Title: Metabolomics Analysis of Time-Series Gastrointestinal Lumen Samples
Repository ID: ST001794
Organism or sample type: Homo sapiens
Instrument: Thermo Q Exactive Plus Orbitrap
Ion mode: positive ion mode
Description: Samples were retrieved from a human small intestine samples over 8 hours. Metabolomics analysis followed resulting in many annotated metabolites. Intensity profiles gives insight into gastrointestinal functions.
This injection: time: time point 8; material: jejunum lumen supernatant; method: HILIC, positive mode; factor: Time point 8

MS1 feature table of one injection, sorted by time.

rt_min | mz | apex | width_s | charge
9.18 | 88.076 | 2.5e6 | 10 | -
9.18 | 260.198 | 2.3e6 | 4 | 1
9.18 | 139.123 | 1.8e6 | 6 | -
9.18 | 90.092 | 7.6e5 | 2 | -
9.18 | 83.061 | 7.2e5 | 13 | -
9.18 | 267.102 | 4.2e5 | 3 | -
9.18 | 317.219 | 3.5e5 | 3 | -
9.19 | 484.253 | 1.6e6 | 3 | 1
9.20 | 509.149 | 7.8e5 | 3 | 1
9.20 | 306.160 | 4.6e5 | 4 | -
9.20 | 506.235 | 3.7e5 | 4 | -
9.21 | 118.066 | 1.8e6 | 3 | -
9.21 | 86.097 | 3.1e5 | 4 | -
9.22 | 114.092 | 6.2e5 | 3 | -
9.22 | 214.146 | 6.1e5 | 8 | 1
9.22 | 135.102 | 4.8e5 | 60 | -
9.22 | 333.141 | 4.6e5 | 3 | -
9.22 | 83.061 | 7.2e5 | 3 | -
9.22 | 355.123 | 3.1e5 | 3 | -
9.23 | 206.153 | 1.0e6 | 5 | 2
9.23 | 90.092 | 6.7e5 | 3 | -
9.24 | 111.092 | 2.3e6 | 5 | -
9.24 | 226.080 | 1.2e6 | 3 | 1
9.24 | 187.072 | 8.2e5 | 3 | -
9.24 | 186.088 | 6.9e5 | 3 | -
9.24 | 444.283 | 6.8e5 | 3 | 1
9.24 | 347.230 | 5.6e5 | 3 | 1
9.24 | 615.348 | 2.6e5 | 3 | 1
9.25 | 278.154 | 1.8e6 | 3 | 1
9.25 | 249.109 | 1.3e6 | 3 | 1
9.25 | 231.099 | 4.6e5 | 3 | -
9.25 | 394.171 | 3.4e5 | 5 | -
9.25 | 229.080 | 2.8e5 | 4 | -
9.25 | 372.189 | 1.9e6 | 5 | 1
9.25 | 207.098 | 1.6e6 | 4 | 1
9.25 | 102.128 | 1.5e6 | 15 | -
9.25 | 286.165 | 6.1e5 | 4 | 2
9.25 | 70.065 | 2.6e5 | 21 | -
9.26 | 205.083 | 1.4e6 | 5 | 1
9.26 | 571.322 | 1.4e6 | 3 | 1
9.26 | 114.092 | 6.1e5 | 74 | -
9.26 | 552.192 | 2.8e5 | 3 | -
9.27 | 179.129 | 1.8e6 | 4 | 2
9.27 | 214.036 | 4.7e5 | 10 | 1
9.28 | 357.251 | 1.1e6 | 4 | 1
9.28 | 75.100 | 1.0e6 | 5 | -
9.28 | 90.092 | 8.1e5 | 5 | -
9.28 | 214.149 | 6.3e5 | 3 | 1
9.28 | 347.157 | 3.0e5 | 3 | -
9.28 | 185.129 | 3.0e5 | 3 | -
9.29 | 111.092 | 2.4e6 | 5 | -
9.29 | 255.146 | 1.5e6 | 4 | 1
9.29 | 122.097 | 8.8e5 | 21 | -
9.29 | 256.091 | 6.0e5 | 3 | 1
9.29 | 356.194 | 4.8e5 | 5 | 1
9.29 | 375.225 | 4.7e5 | 4 | -
9.30 | 234.109 | 1.9e6 | 3 | 1
9.30 | 248.125 | 1.8e6 | 3 | 1
9.30 | 83.061 | 6.9e5 | 3 | -
9.30 | 185.054 | 3.7e5 | 2 | -
9.30 | 227.065 | 3.0e5 | 5 | -
9.30 | 270.108 | 2.6e5 | 2 | -
9.30 | 414.163 | 2.6e5 | 3 | -
9.30 | 163.072 | 1.9e6 | 3 | 1
9.30 | 72.081 | 1.9e6 | 3 | -
9.30 | 346.173 | 1.8e6 | 3 | 1
9.30 | 327.129 | 1.4e6 | 2 | 1
9.30 | 101.079 | 4.9e5 | 160 | -
9.30 | 319.141 | 2.7e5 | 4 | -
9.31 | 137.064 | 8.1e5 | 1 | -
9.32 | 407.233 | 2.9e5 | 5 | -
9.33 | 276.120 | 1.9e6 | 3 | 1
9.33 | 204.099 | 1.8e6 | 3 | -
9.33 | 522.205 | 1.1e6 | 4 | 1
9.33 | 802.344 | 7.9e5 | 3 | 2
9.33 | 349.173 | 5.0e5 | 3 | -
9.33 | 275.136 | 3.9e5 | 3 | 1
9.33 | 223.076 | 3.5e5 | 3 | -
9.33 | 226.080 | 2.6e5 | 4 | -
9.33 | 272.136 | 1.6e6 | 4 | 1
9.33 | 85.029 | 6.2e5 | 3 | -
9.33 | 127.039 | 5.7e5 | 3 | -
9.33 | 325.114 | 5.7e5 | 3 | 1
9.33 | 97.029 | 4.5e5 | 3 | -
9.33 | 189.135 | 3.4e5 | 4 | -
9.33 | 641.234 | 2.9e5 | 3 | -
9.33 | 145.050 | 2.6e5 | 3 | -
9.34 | 281.659 | 9.3e5 | 5 | 2
9.34 | 371.691 | 7.8e5 | 3 | -
9.34 | 562.311 | 6.0e5 | 4 | 1
9.34 | 550.236 | 5.6e5 | 3 | 1
9.34 | 412.220 | 5.2e5 | 3 | 1
9.34 | 259.093 | 3.2e5 | 3 | -
9.34 | 742.375 | 3.1e5 | 2 | 1
9.35 | 344.140 | 1.6e6 | 3 | 1
9.35 | 277.104 | 1.5e6 | 3 | 1
9.35 | 209.129 | 8.2e5 | 4 | 1
9.35 | 190.083 | 6.8e5 | 3 | -
9.35 | 212.065 | 4.2e5 | 2 | -
9.35 | 375.236 | 4.1e5 | 8 | 1
9.36 | 118.065 | 2.2e6 | 3 | -
9.36 | 139.123 | 1.8e6 | 15 | -
9.36 | 291.131 | 2.8e5 | 3 | -
9.37 | 137.064 | 2.4e6 | 10 | 1
9.37 | 304.162 | 1.4e6 | 3 | 1
9.37 | 95.049 | 5.9e5 | 98 | 1
9.37 | 134.045 | 2.9e5 | 10 | -
9.37 | 374.241 | 2.6e5 | 3 | -
9.37 | 287.125 | 2.6e5 | 2 | -
9.37 | 338.183 | 1.9e6 | 4 | 1
9.38 | 77.039 | 1.6e6 | 15 | -
9.38 | 448.205 | 9.6e5 | 3 | 1
9.38 | 89.108 | 8.5e5 | 1 | 1
9.38 | 470.187 | 3.8e5 | 2 | -
9.38 | 527.208 | 2.7e5 | 3 | -
9.39 | 88.076 | 2.7e6 | 4 | -
9.39 | 505.227 | 9.2e5 | 3 | 1
9.40 | 118.087 | 2.4e6 | 11 | -
9.40 | 89.108 | 1.7e6 | 2 | 1
9.40 | 225.124 | 8.6e5 | 6 | 1
9.40 | 235.093 | 7.3e5 | 3 | -
9.40 | 505.261 | 5.7e5 | 2 | 1
9.41 | 462.219 | 2.1e6 | 3 | 1
9.41 | 434.188 | 2.0e6 | 2 | 1
9.41 | 90.092 | 9.9e5 | 8 | -
9.41 | 83.061 | 7.1e5 | 9 | -
9.41 | 417.161 | 5.5e5 | 3 | -
9.41 | 255.108 | 4.2e5 | 2 | -
9.41 | 455.117 | 3.8e5 | 2 | -
9.41 | 446.274 | 3.6e5 | 3 | 1
9.41 | 553.219 | 2.8e5 | 2 | -
9.41 | 204.099 | 9.0e5 | 2 | -
9.41 | 163.072 | 4.8e5 | 3 | -
9.41 | 253.086 | 4.0e5 | 3 | -
9.41 | 214.144 | 2.8e5 | 4 | -
9.41 | 650.264 | 2.8e5 | 2 | -
9.42 | 262.104 | 1.4e6 | 3 | 1
9.42 | 256.091 | 6.3e5 | 3 | -
9.42 | 503.753 | 6.2e5 | 3 | 2
9.42 | 295.097 | 4.8e5 | 2 | -
9.42 | 284.086 | 3.0e5 | 4 | -
9.42 | 226.080 | 2.6e5 | 2 | -
9.43 | 111.092 | 2.0e6 | 2 | -
9.43 | 310.177 | 1.9e6 | 4 | 1
9.43 | 403.256 | 3.8e5 | 4 | -
9.43 | 500.284 | 3.7e5 | 4 | -
9.44 | 597.800 | 3.6e5 | 2 | 2
9.45 | 522.204 | 2.4e6 | 2 | 1
9.45 | 118.065 | 2.2e6 | 10 | -
9.45 | 305.146 | 1.7e6 | 3 | 1
9.45 | 312.168 | 6.6e5 | 3 | -
9.45 | 327.129 | 5.0e5 | 3 | 1
9.45 | 550.236 | 4.6e5 | 3 | 1
9.45 | 390.225 | 3.6e5 | 4 | 2
9.45 | 285.138 | 3.1e5 | 2 | -
9.45 | 324.168 | 2.8e5 | 6 | -
9.45 | 258.109 | 7.3e5 | 4 | 1
9.45 | 280.097 | 6.5e5 | 3 | -
9.45 | 347.230 | 6.0e5 | 6 | 1
9.45 | 297.118 | 6.0e5 | 3 | -
9.45 | 257.125 | 5.5e5 | 3 | -
9.45 | 207.640 | 3.9e5 | 3 | 2
9.45 | 325.114 | 2.9e5 | 3 | -
9.45 | 569.270 | 2.9e5 | 3 | -
9.45 | 276.156 | 2.8e5 | 3 | -
9.46 | 161.129 | 4.0e5 | 5 | -
9.47 | 397.239 | 9.8e5 | 4 | 2
9.47 | 214.032 | 6.2e5 | 23 | -
9.47 | 360.151 | 5.3e5 | 3 | -
9.47 | 388.183 | 3.1e5 | 4 | -
9.47 | 310.115 | 2.9e5 | 6 | -
9.48 | 72.081 | 2.1e6 | 2 | -
9.48 | 365.106 | 1.1e6 | 3 | 1
9.48 | 374.241 | 2.9e5 | 4 | -
9.48 | 491.226 | 2.8e5 | 3 | -
9.49 | 276.120 | 2.4e6 | 3 | 1
9.49 | 298.102 | 4.6e5 | 3 | -
9.49 | 110.072 | 3.7e5 | 4 | -
9.50 | 510.761 | 1.2e6 | 3 | 2
9.50 | 766.370 | 5.7e5 | 2 | 2
9.50 | 773.381 | 4.3e5 | 3 | 1
9.51 | 77.039 | 1.5e6 | 2 | 1
9.51 | 235.093 | 8.8e5 | 3 | 1
9.52 | 234.109 | 2.5e6 | 2 | -
9.52 | 256.091 | 7.1e5 | 2 | -
9.52 | 217.082 | 3.1e5 | 4 | -
9.52 | 291.131 | 3.0e5 | 3 | -
9.53 | 139.123 | 1.6e6 | 9 | -
9.53 | 193.082 | 1.5e6 | 2 | 1
9.53 | 214.036 | 4.0e5 | 3 | -
9.53 | 122.097 | 7.5e5 | 16 | -
9.53 | 205.155 | 4.6e5 | 4 | -
9.53 | 214.029 | 3.0e5 | 2 | -
9.54 | 111.092 | 2.1e6 | 9 | -
9.54 | 190.083 | 1.2e6 | 2 | -
9.54 | 83.061 | 8.0e5 | 5 | -
9.54 | 283.102 | 6.6e5 | 2 | -
9.54 | 375.225 | 6.0e5 | 3 | 1
9.54 | 212.065 | 4.6e5 | 2 | -
9.54 | 173.056 | 3.2e5 | 2 | -
